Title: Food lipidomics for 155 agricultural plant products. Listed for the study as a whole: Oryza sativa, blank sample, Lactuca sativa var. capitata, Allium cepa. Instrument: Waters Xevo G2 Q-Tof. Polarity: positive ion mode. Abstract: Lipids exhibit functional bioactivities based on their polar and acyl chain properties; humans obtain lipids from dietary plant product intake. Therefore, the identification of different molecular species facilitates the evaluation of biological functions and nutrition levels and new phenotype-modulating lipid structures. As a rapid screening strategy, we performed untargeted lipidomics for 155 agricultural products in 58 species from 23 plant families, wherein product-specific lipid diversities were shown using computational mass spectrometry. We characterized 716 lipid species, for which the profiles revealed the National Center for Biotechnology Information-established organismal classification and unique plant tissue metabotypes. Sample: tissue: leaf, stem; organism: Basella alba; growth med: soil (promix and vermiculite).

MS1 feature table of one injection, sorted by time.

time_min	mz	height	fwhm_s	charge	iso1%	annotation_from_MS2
2.68	282.221	3.6e4	4	1	20
2.72	1071.563	2.4e3	4	3	155
2.72	221.155	2.0e3	4	-	-
2.72	181.123	1.8e3	6	-	-
2.73	601.424	4.4e5	5	1	42	C40H57O4+
2.73	583.414	3.3e4	6	-	-
2.73	986.606	6.8e3	6	1	58
2.73	970.605	2.4e3	6	1	53
2.78	599.409	4.0e3	8	-	-
2.78	804.540	3.2e3	7	1	47
2.80	762.494	8.0e3	5	1	39
2.82	284.294	5.6e4	4	1	22
2.86	420.787	2.2e3	10	-	-
2.87	311.238	2.2e3	4	-	-
2.88	849.579	2.1e3	11	-	-
2.89	848.579	3.8e3	6	1	68
2.93	1066.233	6.5e3	4	3	195
2.95	813.516	3.3e3	9	-	-
2.98	824.552	5.0e4	4	1	35
2.98	773.519	2.2e4	6	1	51
2.98	808.554	1.9e4	7	-	-
2.98	611.465	1.7e4	6	1	40
2.98	806.540	1.2e4	7	1	51
2.98	813.508	5.0e3	8	1	63
2.98	829.508	4.4e3	7	-	-
2.98	836.580	2.0e3	7	1	58
2.98	827.560	2.0e3	11	-	-
3.00	789.511	6.2e3	7	1	50
3.04	601.422	8.3e4	8	1	39	C40H57O4+
3.04	600.415	4.3e4	6	-	-
3.06	964.622	2.6e3	6	1	52
3.06	433.797	2.4e3	8	2	61
3.08	850.595	2.0e4	6	1	47
3.08	434.802	5.8e3	9	2	51
3.08	442.801	4.1e3	6	2	59
3.11	585.428	4.5e4	8	1	39
3.11	808.552	1.5e4	13	-	-
3.11	584.420	1.5e4	9	-	-
3.11	434.805	4.6e3	14	2	64
3.14	391.283	1.1e5	7	1	28
3.14	149.022	3.1e4	7	1	9
3.14	279.158	1.5e4	7	1	14
3.14	167.033	1.3e4	7	-	-
3.14	209.081	4.0e3	12	-	-
3.14	436.340	3.7e3	7	-	-
3.14	814.553	2.6e3	11	1	76
3.17	434.407	4.6e3	9	-	-
3.17	810.566	4.2e3	7	-	-
3.17	450.355	3.5e3	6	-	-
3.17	613.477	2.9e3	11	-	-
3.17	396.368	2.1e3	4	-	-
3.19	371.312	4.4e3	10	1	13
3.21	856.522	4.8e4	4	1	52	C45H78NO12S+
3.21	826.592	3.1e4	6	1	54
3.21	430.800	1.3e4	6	2	44
3.21	422.803	6.6e3	9	2	39
3.21	848.584	2.3e3	10	1	45
3.24	784.546	4.9e4	6	1	50
3.24	339.267	4.6e3	7	-	-
3.24	847.593	3.1e3	9	-	-
3.24	402.283	2.5e3	8	-	-
3.26	852.608	1.8e4	5	1	40
3.26	312.324	1.6e4	4	1	20
3.26	580.455	5.2e3	4	-	-
3.26	575.429	4.2e3	5	-	-
3.26	409.778	4.1e3	9	2	27
3.26	927.588	3.6e3	5	-	-
3.26	401.782	1.9e3	9	-	-
3.29	592.456	1.2e4	6	1	41
3.29	828.588	6.2e3	10	1	36
3.29	443.808	4.5e3	7	2	45
3.29	444.308	2.3e3	9	2	38
3.31	395.365	8.5e3	3	1	32
3.31	810.563	7.8e3	10	1	50
3.31	615.499	3.4e3	7	-	-
3.31	435.812	3.0e3	6	1	16
3.32	802.575	2.1e3	6	1	49
3.33	816.564	2.8e3	8	-	-
3.33	832.524	2.2e3	8	-	-
3.33	606.472	1.9e3	7	-	-
3.34	425.797	3.8e3	9	2	50
3.36	338.340	7.2e4	5	1	25
3.36	577.444	1.1e4	4	1	39
3.36	675.674	8.0e3	3	-	-
3.38	594.472	2.6e4	6	1	44	C35H64NO6+
3.38	397.382	2.1e4	6	-	-
3.38	860.540	1.3e4	5	-	-
3.38	823.590	9.3e3	9	1	60
3.38	785.542	4.3e3	17	-	-
3.38	409.778	3.0e3	7	-	-
3.38	798.567	2.7e3	9	-	-
3.38	952.601	2.5e3	8	-	-
3.38	339.268	2.3e3	5	-	-
3.41	858.538	6.6e4	5	-	-
3.47	551.424	4.0e5	5	1	44
3.47	568.427	6.7e4	9	-	-
3.47	569.433	5.6e4	5	1	31
3.47	953.562	1.7e4	5	-	-
3.47	459.363	6.4e3	5	-	-
3.47	345.257	5.7e3	7	-	-
3.47	413.800	2.3e3	14	-	-
3.49	567.420	1.5e4	7	-	-
3.49	613.424	1.4e4	7	-	-
3.49	533.414	7.6e3	5	-	-
3.49	627.476	4.4e3	7	-	-
3.49	741.528	2.7e3	12	-	-
3.49	549.410	2.3e3	9	-	-
3.53	954.614	1.5e6	6	1	54
3.53	834.538	7.4e4	8	1	46
3.53	613.482	5.0e4	6	-	-
3.53	765.534	7.5e3	6	-	-
3.53	776.537	7.3e3	6	-	-
3.56	760.511	1.1e5	6	-	-
3.56	571.470	5.1e4	6	1	41
3.56	743.484	5.0e4	6	1	43
3.60	876.560	7.0e3	11	-	-
3.60	810.541	6.1e3	9	-	-
3.63	778.537	1.5e5	9	1	53	PC 36:6, C44H76NO8P [M+H]+
3.63	736.492	1.7e4	7	-	-	PE 36:6, C41H70NO8P [M+H]+
3.63	1524.043	2.1e3	13	-	-
3.63	819.580	2.1e3	9	-	-
3.67	836.550	9.3e4	13	-	-
3.67	726.506	2.0e4	7	-	-
3.67	742.536	1.6e4	9	-	-
3.67	788.540	3.9e3	9	1	42
3.71	956.628	3.0e5	6	1	58
3.71	551.424	9.9e4	9	1	44
3.71	835.531	3.4e4	6	-	-
3.71	575.502	2.9e4	22	-	-
3.71	767.545	1.8e4	13	1	30
3.71	790.560	4.9e3	15	-	-
3.71	790.527	4.3e3	17	-	-
3.71	808.563	3.4e3	7	-	-
3.71	791.547	3.3e3	15	-	-
3.71	597.489	2.6e3	7	-	-
3.74	762.526	1.4e5	6	1	46	PG 34:3, C40H73O10P [M+NH4]+
3.74	573.487	7.1e4	6	1	43
3.74	745.499	6.6e4	11	1	46	C40H73O10P [M+H]+
3.74	862.570	1.5e4	13	-	-
3.74	754.538	1.5e4	6	1	40
3.74	430.375	7.2e3	15	-	-
3.74	1507.018	7.0e3	11	-	-
3.78	792.560	3.3e6	6	1	53
3.78	613.482	3.3e5	6	1	43	C39H64O5 [M+H]+
3.78	776.538	2.0e4	6	1	37
3.78	337.273	5.7e3	9	-	-
3.78	878.572	2.3e3	6	-	-
3.81	764.542	4.3e4	13	1	46
3.81	335.259	2.9e4	6	-	-
3.81	814.559	2.1e4	9	1	26
3.81	595.472	2.0e4	6	-	-
3.81	1539.065	1.4e4	6	-	-
3.81	1559.065	2.7e3	9	-	-
3.81	749.518	2.2e3	17	-	-
3.81	883.432	2.1e3	13	-	-
3.81	427.375	1.9e3	13	-	-
3.85	780.551	2.3e5	11	1	49	PC 36:5, C44H78NO8P [M+H]+
3.85	730.534	1.2e4	11	1	40
3.85	702.505	8.2e3	15	-	-
3.85	1465.019	2.8e3	15	1	135
3.89	932.627	6.0e5	7	1	53
3.89	738.523	1.6e5	13	1	46	PG 32:1, C38H73O10P [M+NH4]+
3.89	768.559	1.0e5	7	-	-
3.89	721.499	8.7e4	9	-	-
3.89	550.490	6.7e4	13	-	-
3.89	728.520	2.0e4	9	1	45
3.89	770.565	1.9e4	9	-	-
3.89	429.372	1.4e4	9	-	-
3.89	779.555	7.3e3	13	-	-
3.89	711.492	3.2e3	13	-	-
3.89	599.505	2.6e3	11	1	47
3.93	1503.057	6.5e3	13	1	72
3.93	806.576	2.6e3	13	1	58
3.93	755.534	2.2e3	7	-	-
3.93	1462.035	2.1e3	9	-	-
3.96	756.552	7.3e5	9	1	46	C42H78NO8P [M+H]+
3.96	551.502	1.1e5	9	1	41
3.96	723.515	5.3e4	9	1	44
3.96	1479.067	2.4e4	9	1	81
3.96	1512.101	3.6e3	6	-	-
3.96	718.540	3.1e3	15	-	-
4.00	794.575	1.0e6	8	-	-
4.00	796.581	1.5e5	8	1	20
4.00	714.505	1.5e5	8	1	46	PE 34:3, C39H72NO8P [M+H]+
4.00	616.501	4.6e4	13	1	24
4.00	1491.043	2.2e4	13	-	-
4.00	1505.075	1.2e4	6	1	85
4.00	1493.056	1.0e4	15	-	-
4.00	1517.077	9.8e3	13	-	-
4.00	835.602	7.9e3	11	1	70
4.00	1561.115	7.3e3	6	-	-
4.00	337.273	6.2e3	8	-	-
4.00	1538.115	6.1e3	6	1	80
4.00	864.581	4.8e3	6	-	-
4.00	1519.084	4.7e3	8	-	-
4.00	1429.014	4.4e3	6	-	-
4.00	1463.037	3.8e3	11	1	100
4.03	782.567	1.2e6	8	1	46
4.03	740.523	2.0e5	13	1	48	PE 36:4, C41H74NO8P [M+H]+
4.03	766.557	5.2e4	6	1	20
